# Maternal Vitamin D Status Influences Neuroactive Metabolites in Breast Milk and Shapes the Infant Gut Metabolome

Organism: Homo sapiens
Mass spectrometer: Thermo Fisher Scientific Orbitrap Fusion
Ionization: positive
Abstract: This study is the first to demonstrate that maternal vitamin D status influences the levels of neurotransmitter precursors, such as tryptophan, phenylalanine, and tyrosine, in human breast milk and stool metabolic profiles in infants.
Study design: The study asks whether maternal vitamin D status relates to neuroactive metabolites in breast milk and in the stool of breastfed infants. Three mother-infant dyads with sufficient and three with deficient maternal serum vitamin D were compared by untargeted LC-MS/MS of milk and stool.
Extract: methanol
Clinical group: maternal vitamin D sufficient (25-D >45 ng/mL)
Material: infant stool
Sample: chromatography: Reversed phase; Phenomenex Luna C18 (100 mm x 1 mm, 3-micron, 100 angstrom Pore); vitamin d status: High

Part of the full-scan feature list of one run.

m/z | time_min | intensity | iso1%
619.2180 | 2.47 | 2.4e4 | -
496.1505 | 2.47 | 2.0e4 | -
330.6134 | 2.47 | 1.9e4 | -
346.5885 | 2.47 | 1.6e4 | -
528.1001 | 2.47 | 6.6e4 | 25
275.0954 | 2.49 | 5.7e4 | -
256.0815 | 2.50 | 1.6e4 | -
530.1012 | 2.51 | 1.9e4 | -
355.1711 | 2.51 | 1.6e4 | -
114.9716 | 2.55 | 1.7e4 | -
263.0052 | 2.55 | 1.6e4 | -
149.9610 | 2.55 | 1.6e4 | -
128.0193 | 2.57 | 1.6e4 | -
371.3287 | 2.57 | 7.4e4 | -
419.0398 | 2.61 | 3.7e4 | -
371.2633 | 2.61 | 1.8e4 | -
371.2921 | 2.64 | 1.5e4 | -
254.9717 | 2.66 | 3.2e4 | -
326.1162 | 2.66 | 1.7e4 | -
216.1230 | 2.66 | 1.6e4 | -
166.0533 | 2.68 | 4.5e4 | -
440.1064 | 2.69 | 7.2e4 | -
148.0427 | 2.69 | 2.0e4 | -
405.0695 | 2.70 | 7.9e4 | 16
360.1501 | 2.70 | 3.1e4 | -
461.0357 | 2.71 | 2.4e4 | -
371.3651 | 2.71 | 1.9e4 | -
456.1013 | 2.72 | 2.5e4 | -
112.9999 | 2.76 | 1.2e5 | -
371.3005 | 2.76 | 7.6e4 | -
387.3105 | 2.80 | 2.5e4 | -
121.1012 | 2.80 | 1.7e4 | -
227.2006 | 2.81 | 2.1e4 | -
371.3005 | 2.82 | 6.4e4 | -
203.1067 | 2.82 | 2.5e4 | -
161.0961 | 2.84 | 5.0e4 | -
111.0805 | 2.85 | 1.9e4 | -
445.1196 | 2.85 | 5.8e4 | -
169.1223 | 2.85 | 2.5e4 | -
434.8819 | 2.85 | 1.6e4 | -
